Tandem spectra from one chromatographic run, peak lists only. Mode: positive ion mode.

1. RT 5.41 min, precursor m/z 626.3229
```
(123.076,265)
(132.056,249)
(139.074,274)
(143.104,278)
(145.104,269)
(155.103,253)
(173.096,282)
(175.105,257)
(182.119,278)
(189.114,506)
(209.158,290)
(222.038,314)
(273.042,269)
(273.147,233)
(289.135,265)
(328.241,269)
(335.178,408)
(357.123,265)
(395.216,278)
(424.196,282)
(437.212,343)
(511.334,335)
(519.357,237)
(606.375,367)
(609.350,245)
(623.321,294)
(623.368,306)
(626.321,1000)
```

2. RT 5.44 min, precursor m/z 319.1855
```
(104.046,652)
(107.083,402)
(137.095,366)
(159.087,670)
(170.119,348)
(183.102,295)
(185.125,161)
(205.123,375)
(209.155,295)
(211.071,518)
(219.910,152)
(243.149,375)
(245.221,438)
(270.280,366)
(271.130,571)
(275.125,313)
(282.277,438)
(283.193,411)
(283.223,464)
(284.831,116)
(284.929,330)
(285.684,679)
(300.287,1000)
(303.334,330)
```

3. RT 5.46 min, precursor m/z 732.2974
```
(95.047,329)
(95.084,272)
(119.091,314)
(135.075,282)
(143.113,291)
(151.077,272)
(177.054,1000)
(179.110,282)
(193.080,291)
(209.077,277)
(213.129,324)
(227.123,291)
(227.135,301)
(229.077,310)
(259.186,324)
(291.086,301)
(318.312,272)
(327.162,282)
(335.175,310)
(353.107,371)
(353.275,282)
(383.285,301)
(433.205,385)
(467.178,319)
(525.306,441)
(582.477,338)
(729.414,610)
(730.406,282)
```

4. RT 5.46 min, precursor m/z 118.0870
```
(99.208,130)
(118.086,1000)
```

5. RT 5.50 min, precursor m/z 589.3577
```
(89.059,398)
(137.062,525)
(163.112,453)
(171.101,1000)
(177.110,381)
(195.149,359)
(203.106,834)
(203.126,663)
(206.133,370)
(207.141,381)
(217.098,403)
(219.094,365)
(227.129,912)
(228.134,376)
(241.152,376)
(247.058,392)
(301.212,403)
(302.227,409)
(321.192,414)
(332.157,365)
(370.240,387)
(429.241,448)
(481.881,370)
(553.297,414)
(553.337,420)
(571.345,668)
(587.373,508)
(589.367,542)
```

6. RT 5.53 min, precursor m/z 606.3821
```
(85.062,565)
(186.119,739)
(193.055,576)
(210.119,750)
(217.118,630)
(219.103,652)
(223.093,652)
(259.077,652)
(261.165,630)
(262.184,641)
(276.149,565)
(279.206,620)
(291.160,565)
(313.225,685)
(331.151,565)
(353.092,565)
(363.220,587)
(379.152,761)
(379.218,663)
(405.695,880)
(451.336,641)
(554.743,739)
(560.320,674)
(569.372,576)
(571.349,1000)
(579.760,696)
(583.970,630)
(603.427,663)
```

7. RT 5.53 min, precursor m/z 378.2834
```
(95.090,807)
(127.114,491)
(167.112,482)
(172.103,509)
(173.117,623)
(181.120,456)
(187.146,386)
(195.102,482)
(201.148,1000)
(217.142,509)
(217.177,526)
(223.129,368)
(245.140,447)
(264.206,535)
(305.213,342)
(317.076,535)
(323.251,518)
(325.197,491)
(325.211,342)
(343.215,667)
(358.172,412)
(358.236,404)
(359.260,351)
(360.263,386)
(361.294,482)
(362.186,368)
(367.194,438)
(369.762,412)
```

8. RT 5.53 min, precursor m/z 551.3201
```
(123.076,276)
(127.107,244)
(142.098,253)
(158.019,324)
(163.107,244)
(193.127,231)
(207.136,258)
(219.109,284)
(230.150,293)
(238.887,262)
(241.126,231)
(245.147,258)
(253.075,231)
(293.172,231)
(327.270,293)
(361.211,302)
(395.252,271)
(397.187,244)
(407.218,276)
(452.740,249)
(483.759,271)
(513.286,267)
(513.341,258)
(516.995,284)
(526.987,240)
(533.296,365)
(548.372,284)
(551.320,1000)
```

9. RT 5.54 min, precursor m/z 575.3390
```
(97.101,554)
(107.009,561)
(111.940,493)
(122.104,473)
(123.116,439)
(125.099,466)
(147.014,412)
(169.104,426)
(177.094,412)
(195.132,615)
(203.076,426)
(213.112,406)
(227.129,1000)
(239.130,446)
(277.177,493)
(278.217,521)
(283.100,432)
(313.275,507)
(367.246,648)
(368.223,500)
(369.231,615)
(387.242,500)
(401.218,412)
(413.261,514)
(493.325,514)
(541.335,493)
(557.333,804)
(575.345,642)
```

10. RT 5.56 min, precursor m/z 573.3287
```
(139.074,452)
(167.104,496)
(185.144,422)
(189.104,808)
(191.107,430)
(199.076,444)
(213.112,452)
(220.143,504)
(227.122,689)
(233.156,437)
(245.139,711)
(247.176,430)
(257.113,711)
(261.111,533)
(277.220,622)
(311.216,481)
(331.187,430)
(337.102,733)
(351.260,467)
(361.271,481)
(384.204,481)
(385.216,800)
(399.234,696)
(483.270,504)
(498.256,444)
(538.315,437)
(557.325,1000)
(571.358,600)
```

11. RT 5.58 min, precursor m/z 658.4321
```
(111.084,79)
(149.060,227)
(155.108,100)
(161.135,81)
(185.126,86)
(227.124,129)
(242.252,189)
(245.165,79)
(278.289,105)
(295.209,99)
(306.283,108)
(308.296,444)
(309.293,310)
(309.349,86)
(326.305,379)
(337.098,110)
(338.112,124)
(339.112,141)
(344.315,1000)
(345.321,312)
(374.059,86)
(374.248,78)
(619.226,155)
(639.368,88)
(640.388,83)
(641.329,108)
(655.301,81)
(655.435,88)
```

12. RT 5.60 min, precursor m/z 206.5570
```
(105.034,1000)
(106.037,255)
(112.969,255)
(118.063,76)
(126.991,271)
(149.099,195)
(160.989,211)
(164.963,207)
(179.000,159)
(190.937,339)
(191.223,183)
(195.049,598)
(197.012,223)
(197.050,56)
(198.011,179)
(204.057,666)
```

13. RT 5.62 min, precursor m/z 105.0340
```
(96.054,209)
(105.033,1000)
```

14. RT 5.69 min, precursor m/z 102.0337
```
(79.016,464)
(88.022,811)
(89.350,118)
(90.526,551)
(97.025,457)
(99.531,1000)
```

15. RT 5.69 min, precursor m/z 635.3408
```
(125.098,190)
(165.126,190)
(171.103,301)
(175.116,214)
(185.109,208)
(202.165,197)
(205.109,180)
(245.137,211)
(251.092,204)
(276.205,194)
(337.105,214)
(365.196,187)
(370.225,242)
(377.118,190)
(387.207,204)
(405.230,190)
(415.224,221)
(469.714,249)
(475.227,211)
(507.372,197)
(542.178,214)
(573.306,235)
(597.338,204)
(598.374,221)
(603.398,204)
(633.213,187)
(633.344,201)
(635.347,1000)
```

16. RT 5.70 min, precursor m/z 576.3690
```
(89.070,238)
(154.082,242)
(175.105,234)
(175.147,319)
(189.108,274)
(227.127,1000)
(228.128,311)
(231.134,250)
(249.145,516)
(261.218,262)
(269.216,234)
(282.023,246)
(311.255,306)
(323.258,242)
(385.195,274)
(385.242,298)
(389.219,226)
(420.674,282)
(468.263,298)
(483.296,238)
(521.320,238)
(521.350,274)
(539.321,367)
(541.327,387)
(544.328,238)
(561.335,230)
(573.351,371)
(574.324,258)
```

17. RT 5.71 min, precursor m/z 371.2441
```
(93.069,411)
(97.105,417)
(105.075,356)
(108.094,350)
(111.078,386)
(128.116,344)
(171.100,509)
(173.127,331)
(189.109,368)
(205.152,307)
(216.893,362)
(227.120,331)
(229.059,282)
(239.133,356)
(251.096,325)
(265.086,301)
(278.008,337)
(284.215,319)
(291.164,344)
(308.302,331)
(313.074,288)
(314.190,301)
(323.154,350)
(339.245,288)
(350.192,331)
(355.255,282)
(369.429,288)
(371.245,1000)
```

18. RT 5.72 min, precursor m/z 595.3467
```
(115.037,195)
(123.081,222)
(127.112,286)
(161.135,184)
(165.098,184)
(167.104,262)
(195.148,192)
(209.117,169)
(223.064,192)
(227.123,178)
(229.144,198)
(232.123,227)
(277.266,213)
(279.206,184)
(291.198,181)
(295.187,175)
(311.234,216)
(337.015,172)
(337.271,219)
(337.300,181)
(338.272,187)
(339.172,204)
(376.235,187)
(405.226,192)
(409.222,242)
(459.252,178)
(593.323,551)
(595.342,1000)
```

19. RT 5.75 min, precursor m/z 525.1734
```
(81.071,60)
(99.044,70)
(109.063,55)
(149.131,57)
(151.096,64)
(165.052,59)
(169.086,87)
(173.117,77)
(181.098,54)
(193.085,57)
(205.117,55)
(215.128,57)
(217.136,60)
(302.137,60)
(319.224,56)
(358.051,71)
(398.213,89)
(403.132,65)
(417.304,59)
(422.253,56)
(447.303,64)
(457.285,54)
(506.347,59)
(507.219,61)
(507.371,57)
(522.333,98)
(523.326,138)
(525.172,1000)
```

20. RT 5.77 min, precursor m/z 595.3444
```
(95.047,294)
(107.081,294)
(137.102,328)
(141.062,367)
(151.077,328)
(165.125,355)
(173.096,378)
(175.110,367)
(187.103,433)
(201.145,328)
(207.102,355)
(211.105,428)
(249.165,389)
(260.067,317)
(261.075,306)
(275.188,322)
(281.136,344)
(313.193,344)
(357.717,322)
(382.235,306)
(395.251,355)
(434.244,311)
(441.253,361)
(529.344,344)
(575.235,322)
(593.322,517)
(593.373,400)
(595.338,1000)
```

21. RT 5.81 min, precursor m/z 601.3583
```
(95.082,223)
(123.116,254)
(140.067,240)
(171.114,223)
(179.111,208)
(189.114,219)
(191.121,216)
(221.061,208)
(227.128,364)
(249.112,265)
(273.138,216)
(278.098,208)
(285.016,208)
(300.171,226)
(305.213,247)
(318.238,216)
(375.191,244)
(397.229,452)
(401.216,212)
(413.248,435)
(415.231,686)
(437.349,240)
(539.160,230)
(541.357,240)
(567.320,219)
(583.346,1000)
(584.379,339)
(598.347,318)
```

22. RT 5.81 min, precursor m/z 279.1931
```
(105.068,205)
(111.113,281)
(137.095,205)
(149.017,94)
(150.101,240)
(163.119,322)
(175.108,164)
(175.163,240)
(191.085,170)
(196.064,310)
(206.098,216)
(215.125,211)
(220.190,228)
(261.129,257)
(279.190,1000)
```

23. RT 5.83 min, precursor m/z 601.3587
```
(93.063,563)
(111.077,545)
(171.106,573)
(195.129,627)
(218.127,609)
(221.111,555)
(227.131,854)
(234.230,609)
(240.182,582)
(243.059,536)
(245.136,1000)
(253.150,627)
(274.142,582)
(296.226,673)
(302.317,582)
(304.162,691)
(305.123,636)
(321.234,527)
(327.151,545)
(369.189,627)
(387.250,582)
(413.246,555)
(415.248,809)
(444.252,545)
(446.240,518)
(558.194,609)
(583.274,545)
(584.359,618)
```

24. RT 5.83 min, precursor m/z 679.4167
```
(83.088,526)
(131.094,579)
(140.069,489)
(163.107,511)
(183.118,646)
(193.163,579)
(218.186,459)
(229.156,451)
(247.070,443)
(265.138,443)
(269.137,451)
(276.178,504)
(310.203,436)
(324.238,436)
(337.190,451)
(354.188,443)
(371.128,436)
(379.233,466)
(435.252,594)
(451.260,466)
(483.322,489)
(538.449,443)
(634.394,443)
(663.373,707)
(676.416,466)
(677.371,684)
(677.408,496)
(679.418,1000)
```

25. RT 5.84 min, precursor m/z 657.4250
```
(95.049,338)
(119.082,310)
(121.100,278)
(125.060,296)
(137.132,412)
(141.135,380)
(143.109,301)
(171.103,310)
(205.125,310)
(210.159,356)
(239.234,435)
(250.199,296)
(273.151,310)
(297.223,278)
(327.144,296)
(336.242,329)
(357.116,278)
(390.076,292)
(445.254,352)
(449.235,370)
(454.310,417)
(487.286,287)
(537.748,306)
(581.340,287)
(621.341,361)
(655.383,523)
(655.425,347)
(657.433,1000)
```

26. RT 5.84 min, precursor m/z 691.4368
```
(108.943,573)
(151.145,594)
(153.096,615)
(177.129,635)
(179.808,667)
(209.158,583)
(211.120,646)
(221.144,646)
(227.133,615)
(229.110,708)
(233.154,719)
(249.156,667)
(255.138,677)
(279.123,594)
(279.193,625)
(307.217,698)
(321.224,698)
(334.193,635)
(339.142,594)
(361.218,792)
(423.286,1000)
(447.291,885)
(484.275,615)
(488.229,677)
(511.226,667)
(655.394,906)
(684.371,885)
(689.375,854)
```

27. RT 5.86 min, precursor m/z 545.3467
```
(113.964,558)
(119.089,522)
(123.081,628)
(125.096,1000)
(167.109,699)
(189.163,558)
(193.162,575)
(199.090,566)
(201.148,876)
(219.138,504)
(227.131,726)
(235.150,770)
(241.110,513)
(252.123,549)
(259.144,584)
(263.154,593)
(280.240,496)
(281.193,504)
(293.175,549)
(299.172,496)
(328.836,504)
(370.668,531)
(384.691,602)
(468.310,699)
(511.259,540)
(517.813,566)
(543.335,726)
(545.345,549)
```

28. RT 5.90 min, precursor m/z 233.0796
```
(155.069,370)
(167.030,206)
(185.093,249)
(198.185,259)
(202.080,201)
(216.957,206)
(217.112,132)
(218.104,296)
(228.041,196)
(233.076,1000)
```

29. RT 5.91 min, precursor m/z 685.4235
```
(85.049,147)
(93.073,132)
(127.042,137)
(163.114,143)
(171.119,137)
(181.087,130)
(201.044,126)
(201.140,130)
(222.112,132)
(227.144,170)
(229.146,137)
(262.226,132)
(315.206,151)
(403.272,122)
(428.699,122)
(461.269,124)
(501.269,128)
(511.339,132)
(553.330,141)
(634.399,124)
(651.396,128)
(682.375,128)
(682.413,153)
(683.362,366)
(683.373,172)
(683.389,294)
(683.425,174)
(685.429,1000)
```

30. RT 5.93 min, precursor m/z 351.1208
```
(133.091,627)
(149.070,366)
(157.986,359)
(158.091,359)
(179.110,373)
(189.131,282)
(201.168,253)
(211.100,296)
(211.137,289)
(219.091,289)
(223.126,373)
(229.080,352)
(245.065,345)
(259.209,303)
(263.089,451)
(264.164,430)
(274.183,127)
(275.102,260)
(277.074,366)
(286.135,373)
(293.172,275)
(309.196,296)
(335.182,345)
(335.211,317)
(347.659,359)
(349.207,338)
(351.123,1000)
```

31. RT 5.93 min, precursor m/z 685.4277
```
(149.128,261)
(153.124,283)
(175.117,504)
(189.117,350)
(211.149,265)
(214.062,296)
(233.075,292)
(261.190,265)
(317.391,274)
(329.193,279)
(335.222,270)
(339.230,350)
(340.132,270)
(455.344,279)
(492.336,274)
(500.286,332)
(512.363,274)
(516.295,296)
(578.420,305)
(616.092,336)
(643.469,283)
(651.400,412)
(666.423,381)
(682.531,332)
(683.258,270)
(683.344,265)
(683.404,465)
(685.433,1000)
```

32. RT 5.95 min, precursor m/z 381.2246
```
(163.109,209)
(167.109,254)
(170.130,184)
(174.107,143)
(175.010,221)
(182.097,156)
(197.117,172)
(206.081,312)
(207.121,279)
(209.126,180)
(217.162,217)
(221.117,139)
(223.174,242)
(227.093,139)
(263.093,295)
(265.178,209)
(279.063,131)
(281.143,143)
(289.206,160)
(291.130,217)
(317.203,217)
(336.257,168)
(363.258,225)
(363.307,148)
(365.197,172)
(374.221,238)
(379.256,229)
(381.224,1000)
```

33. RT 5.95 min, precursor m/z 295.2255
```
(87.044,303)
(91.051,309)
(139.076,291)
(202.167,212)
(202.846,230)
(219.218,418)
(233.088,406)
(249.225,364)
(279.229,224)
(293.220,218)
(295.224,1000)
```

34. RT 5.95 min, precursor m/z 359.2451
```
(93.067,249)
(95.082,290)
(97.103,373)
(125.095,332)
(149.104,420)
(163.076,927)
(171.138,249)
(183.142,332)
(189.109,238)
(190.111,228)
(199.138,337)
(217.143,1000)
(217.188,399)
(218.148,192)
(219.153,270)
(229.159,311)
(249.137,254)
(249.193,280)
(252.212,207)
(263.077,212)
(267.194,218)
(291.157,202)
(321.192,301)
(326.170,259)
(327.255,342)
(339.252,280)
(353.171,270)
(359.243,539)
```

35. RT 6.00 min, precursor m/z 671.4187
```
(95.086,438)
(97.107,438)
(147.120,381)
(167.111,419)
(170.106,369)
(183.102,413)
(211.080,394)
(213.100,400)
(226.135,425)
(231.185,481)
(237.163,431)
(249.184,562)
(305.185,575)
(309.241,381)
(319.217,406)
(347.233,488)
(363.231,425)
(365.223,406)
(366.147,375)
(419.325,400)
(429.282,387)
(465.295,650)
(469.330,387)
(488.721,419)
(527.421,413)
(626.358,425)
(654.423,594)
(671.429,1000)
```

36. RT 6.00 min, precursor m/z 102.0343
```
(79.018,828)
(79.089,188)
(79.110,219)
(84.959,562)
(88.026,719)
(88.067,1000)
```

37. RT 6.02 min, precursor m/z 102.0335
```
(79.020,565)
(84.958,348)
(88.024,1000)
(91.042,200)
(97.027,565)
(100.036,478)
```

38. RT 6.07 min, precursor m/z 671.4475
```
(109.102,111)
(145.102,99)
(147.115,101)
(151.070,126)
(173.133,111)
(175.110,104)
(177.123,99)
(197.128,102)
(219.138,101)
(223.171,101)
(244.167,109)
(253.173,116)
(282.190,107)
(294.214,107)
(303.175,140)
(316.276,119)
(343.204,116)
(369.245,126)
(378.131,106)
(383.235,113)
(425.294,101)
(459.286,106)
(499.277,113)
(652.883,142)
(655.405,126)
(669.383,201)
(669.482,101)
(671.445,1000)
```

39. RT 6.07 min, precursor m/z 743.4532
```
(145.097,529)
(161.130,597)
(167.114,563)
(183.104,513)
(185.117,521)
(191.107,655)
(192.111,630)
(214.138,563)
(227.125,1000)
(233.197,571)
(304.231,487)
(307.182,513)
(329.204,538)
(336.195,613)
(401.234,613)
(403.172,513)
(439.447,613)
(449.278,487)
(453.184,538)
(455.251,487)
(551.330,546)
(625.393,513)
(664.444,504)
(687.398,496)
(705.413,714)
(723.418,706)
(726.436,571)
(739.425,504)
```

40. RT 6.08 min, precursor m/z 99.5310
```
(87.000,333)
(96.010,1000)
(97.029,855)
```

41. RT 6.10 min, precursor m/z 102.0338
```
(79.016,966)
(88.022,1000)
(88.043,193)
(97.027,697)
```

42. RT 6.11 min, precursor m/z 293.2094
```
(89.061,896)
(121.097,731)
(133.105,761)
(154.095,597)
(161.125,761)
(167.104,806)
(177.123,761)
(179.110,821)
(217.086,328)
(242.854,254)
(258.195,866)
(276.205,657)
(276.238,880)
(277.226,1000)
(291.262,418)
(293.206,761)
```

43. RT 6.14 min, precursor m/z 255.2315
```
(93.071,782)
(97.064,526)
(98.107,654)
(110.099,564)
(137.135,551)
(163.077,551)
(167.140,744)
(193.201,756)
(200.112,654)
(203.175,513)
(219.209,551)
(220.216,769)
(237.220,1000)
(238.150,449)
(238.190,949)
(239.148,577)
(243.115,333)
(253.144,397)
(255.228,667)
```

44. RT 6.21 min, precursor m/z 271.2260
```
(85.029,521)
(93.067,462)
(95.088,428)
(99.080,504)
(107.092,605)
(109.100,504)
(113.095,370)
(121.100,891)
(125.136,420)
(147.116,311)
(153.161,613)
(169.128,328)
(179.143,555)
(192.180,471)
(206.198,328)
(207.236,294)
(211.123,269)
(215.172,353)
(217.197,378)
(235.203,765)
(236.209,496)
(252.155,555)
(253.233,538)
(271.224,1000)
```

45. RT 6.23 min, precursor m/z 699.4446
```
(117.073,291)
(135.082,244)
(137.093,300)
(150.106,265)
(157.088,265)
(189.128,252)
(197.114,265)
(212.152,248)
(219.132,265)
(250.186,244)
(291.153,322)
(293.148,252)
(302.023,248)
(310.277,274)
(321.248,261)
(329.240,248)
(393.270,278)
(394.284,248)
(407.326,248)
(410.196,248)
(453.395,278)
(519.330,261)
(552.362,278)
(641.403,261)
(691.399,257)
(697.385,348)
(697.426,378)
(699.444,1000)
```

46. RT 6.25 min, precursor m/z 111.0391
```
(79.015,556)
(81.517,175)
(90.526,365)
(98.510,873)
(99.260,254)
(99.530,1000)
(100.026,421)
(101.208,119)
```

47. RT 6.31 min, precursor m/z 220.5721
```
(105.034,1000)
(148.988,436)
(157.974,402)
(163.073,367)
(175.113,342)
(179.000,504)
(200.062,573)
(203.101,385)
(209.060,573)
(210.061,427)
(215.019,470)
(218.065,581)
```

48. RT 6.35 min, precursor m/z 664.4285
```
(121.106,158)
(124.084,137)
(147.115,135)
(149.092,141)
(165.096,148)
(173.093,137)
(183.145,148)
(227.045,146)
(285.029,137)
(292.152,165)
(317.699,151)
(335.226,151)
(349.181,153)
(365.137,1000)
(366.146,306)
(385.251,137)
(395.244,137)
(401.314,148)
(404.262,153)
(475.332,174)
(475.362,151)
(518.334,148)
(567.841,155)
(577.422,160)
(590.478,146)
(601.368,139)
(616.038,148)
(643.409,195)
```

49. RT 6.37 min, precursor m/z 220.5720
```
(105.034,1000)
(106.041,449)
(113.062,340)
(161.992,252)
(179.004,395)
(197.016,415)
(200.985,381)
(209.067,558)
(215.023,265)
(218.071,299)
```

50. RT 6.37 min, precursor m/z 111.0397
```
(87.005,1000)
(96.009,303)
(99.013,351)
```

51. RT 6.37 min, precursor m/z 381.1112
```
(93.071,354)
(135.140,480)
(145.102,496)
(157.098,488)
(171.119,402)
(175.153,449)
(179.180,425)
(213.170,354)
(248.178,433)
(249.159,512)
(263.028,386)
(263.067,441)
(265.190,307)
(279.160,378)
(283.166,362)
(319.168,299)
(325.169,276)
(335.182,1000)
(337.205,220)
(339.148,236)
(340.154,244)
(343.226,283)
(345.203,599)
(359.181,409)
(362.232,220)
(365.261,449)
(379.235,323)
(379.277,276)
```

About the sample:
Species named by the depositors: Homo sapiens
Acquired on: maXis
Preparation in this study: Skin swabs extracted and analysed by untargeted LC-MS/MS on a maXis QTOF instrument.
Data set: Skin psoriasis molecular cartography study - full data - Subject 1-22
